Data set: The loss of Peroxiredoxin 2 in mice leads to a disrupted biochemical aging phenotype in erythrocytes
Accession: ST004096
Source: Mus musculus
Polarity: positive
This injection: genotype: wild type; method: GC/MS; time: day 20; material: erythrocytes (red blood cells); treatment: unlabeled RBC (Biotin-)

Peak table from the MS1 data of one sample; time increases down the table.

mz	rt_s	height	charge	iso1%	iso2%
191.2	351	1.5e5	-	-	-
100.1	351	6.4e4	-	-	-
206.4	352	9.6e4	-	-	-
59.2	352	7.2e4	-	-	-
206.0	352	9.2e4	-	-	-
132.6	352	6.4e4	-	-	-
133.1	353	8.5e4	-	-	-
66.1	353	6.5e4	-	-	-
120.1	354	7.8e4	-	-	-
192.1	354	1.5e5	-	-	-
72.4	356	2.9e5	-	-	-
281.1	356	1.4e5	-	-	-
188.0	357	9.8e4	-	-	-
193.2	357	7.8e4	-	-	-
191.7	357	7.5e4	-	-	-
193.2	358	7.1e4	-	-	-
188.2	359	1.4e5	-	-	-
170.0	359	9.2e4	-	-	-
95.9	359	6.3e4	-	-	-
87.2	359	6.3e4	-	-	-
145.5	359	1.7e5	-	-	-
132.2	359	1.1e5	-	-	-
172.2	359	9.0e4	-	-	-
74.1	360	3.1e5	-	-	-
146.1	360	2.6e5	-	-	-
78.1	360	1.0e5	-	-	-
130.9	360	9.9e4	-	-	-
129.8	360	8.4e4	-	-	-
70.0	360	7.5e4	-	-	-
71.1	360	6.5e4	-	-	-
66.1	360	1.6e5	-	-	-
59.1	360	1.0e5	-	-	-
87.0	360	9.5e4	-	-	-
99.1	360	8.9e4	-	-	-
79.1	360	7.7e4	-	-	-
72.2	360	1.9e5	-	-	-
131.1	360	1.2e5	-	-	-
130.0	360	1.1e5	-	-	-
208.1	361	1.4e5	-	-	-
209.1	361	9.8e4	-	-	-
95.9	362	7.2e4	-	-	-
206.6	362	1.7e5	-	-	-
191.2	362	1.6e5	-	-	-
133.0	362	1.1e5	-	-	-
123.1	362	9.4e4	-	-	-
176.9	362	7.6e4	-	-	-
70.1	362	6.6e4	-	-	-
192.1	362	2.6e5	-	-	-
135.2	362	1.1e5	-	-	-
105.1	362	1.0e5	-	-	-
179.2	362	1.0e5	-	-	-
177.3	362	6.4e4	-	-	-
163.0	363	1.0e5	-	-	-
206.0	363	7.0e4	-	-	-
267.2	363	7.4e4	-	-	-
131.1	365	6.7e4	-	-	-
191.1	365	1.5e5	-	-	-
208.3	366	1.3e5	-	-	-
206.2	366	8.0e4	-	-	-
100.2	368	2.1e5	-	-	-
116.0	368	6.7e4	-	-	-
115.1	368	1.4e5	-	-	-
128.0	368	1.3e5	-	-	-
117.1	369	1.1e5	-	-	-
201.3	369	8.0e4	-	-	-
196.1	369	6.3e4	-	-	-
170.5	370	1.4e5	-	-	-
174.2	371	6.4e4	-	-	-
114.0	371	1.0e5	-	-	-
310.4	371	2.4e5	-	-	-
309.3	371	1.8e5	-	-	-
289.4	371	1.5e5	-	-	-
287.0	371	1.3e5	-	-	-
265.1	371	6.9e4	-	-	-
180.1	371	3.1e5	-	-	-
268.1	371	3.0e5	-	-	-
106.9	371	3.0e5	1	9	-
197.1	371	2.9e5	-	-	-
150.0	371	2.9e5	-	-	-
87.1	371	2.8e5	-	-	-
203.2	371	2.5e5	-	-	-
85.1	371	2.4e5	-	-	-
113.1	371	2.3e5	-	-	-
291.3	371	2.3e5	-	-	-
166.0	371	2.2e5	-	-	-
176.0	371	2.1e5	-	-	-
56.1	371	1.9e5	-	-	-
129.3	371	1.8e5	-	-	-
187.4	371	1.7e5	-	-	-
239.1	371	1.7e5	1	23	24
106.1	371	1.6e5	-	-	-
101.0	371	1.4e5	-	-	-
167.9	371	1.4e5	-	-	-
202.2	371	1.2e5	-	-	-
96.2	371	1.2e5	-	-	-
308.7	371	1.1e5	-	-	-
66.1	371	1.1e5	-	-	-
159.1	371	1.0e5	-	-	-
169.0	371	9.9e4	-	-	-
252.1	371	9.3e4	-	-	-
143.4	371	9.0e4	-	-	-
238.2	371	7.7e4	-	-	-
154.1	371	6.7e4	-	-	-
277.4	371	6.2e4	-	-	-
290.2	372	2.7e5	-	-	-
79.0	372	2.6e5	-	-	-
114.2	372	2.3e5	-	-	-
164.1	372	2.3e5	-	-	-
63.1	372	1.6e5	-	-	-
161.1	372	1.5e5	-	-	-
84.4	372	1.5e5	-	-	-
202.6	372	1.4e5	-	-	-
143.1	372	1.2e5	-	-	-
86.1	372	1.1e5	-	-	-
53.0	372	1.1e5	-	-	-
175.2	372	1.0e5	-	-	-
62.0	372	9.2e4	-	-	-
219.3	372	8.0e4	-	-	-
306.9	372	8.0e4	-	-	-
52.1	372	6.7e4	-	-	-
54.2	372	6.5e4	-	-	-
237.2	372	6.2e4	-	-	-
204.5	372	2.5e5	-	-	-
158.3	372	1.7e5	-	-	-
51.2	372	1.2e5	-	-	-
157.9	372	2.0e5	-	-	-
158.5	372	9.2e4	-	-	-
141.2	373	9.5e4	-	-	-
159.5	373	1.3e5	-	-	-
144.2	373	1.3e5	-	-	-
98.1	373	1.0e5	-	-	-
128.1	373	2.6e5	-	-	-
69.0	373	1.8e5	-	-	-
56.1	373	1.6e5	-	-	-
127.2	373	8.7e4	-	-	-
127.9	374	1.8e5	-	-	-
83.9	374	6.9e4	-	-	-
171.2	374	1.4e5	-	-	-
126.9	374	9.7e4	-	-	-
281.1	375	1.3e5	-	-	-
188.1	379	9.9e4	-	-	-
191.1	379	8.5e4	-	-	-
189.2	379	9.4e4	-	-	-
146.1	379	6.9e4	-	-	-
206.1	380	8.2e4	-	-	-
193.2	381	7.0e4	-	-	-
300.1	382	9.6e4	-	-	-
187.9	383	6.3e4	-	-	-
78.0	383	6.9e4	-	-	-
205.1	384	6.3e4	-	-	-
150.9	384	1.3e5	-	-	-
316.0	384	1.6e5	-	-	-
266.2	384	7.1e4	-	-	-
151.1	385	1.1e5	-	-	-
131.1	385	7.8e4	-	-	-
316.7	385	7.2e4	-	-	-
178.2	385	6.3e4	-	-	-
133.1	385	1.3e5	-	-	-
71.2	385	7.3e4	-	-	-
72.1	386	2.3e5	-	-	-
216.2	386	1.8e5	-	-	-
140.2	386	1.5e5	-	-	-
148.1	386	1.3e5	-	-	-
149.1	386	7.9e4	-	-	-
70.1	386	7.8e4	-	-	-
145.0	386	7.4e4	-	-	-
141.1	386	2.5e5	-	-	-
59.1	386	1.2e5	-	-	-
58.1	386	6.6e4	-	-	-
190.9	386	7.3e4	-	-	-
66.0	386	6.6e4	-	-	-
55.1	387	6.4e4	-	-	-
341.1	387	1.5e5	1	32	-
224.2	387	1.3e5	-	-	-
98.1	387	8.5e4	-	-	-
112.2	387	2.3e5	-	-	-
56.1	388	1.4e5	-	-	-
146.5	388	1.2e5	-	-	-
131.1	389	7.9e4	-	-	-
146.1	389	6.8e4	-	-	-
100.1	389	6.6e4	-	-	-
191.1	390	1.1e5	-	-	-
96.2	390	7.8e4	-	-	-
283.1	390	7.3e4	-	-	-
146.6	390	1.6e5	-	-	-
76.1	391	1.1e5	-	-	-
190.7	392	7.5e4	-	-	-
71.8	392	7.9e4	-	-	-
133.0	393	8.6e4	-	-	-
146.1	393	9.0e4	-	-	-
191.7	393	7.3e4	-	-	-
115.1	394	6.6e4	-	-	-
189.2	394	6.3e4	-	-	-
120.1	395	7.5e4	-	-	-
281.2	395	1.3e5	-	-	-
192.2	395	8.2e4	-	-	-
188.3	395	6.3e4	-	-	-
206.6	396	2.2e5	-	-	-
146.4	396	1.8e5	-	-	-
72.4	397	2.9e5	-	-	-
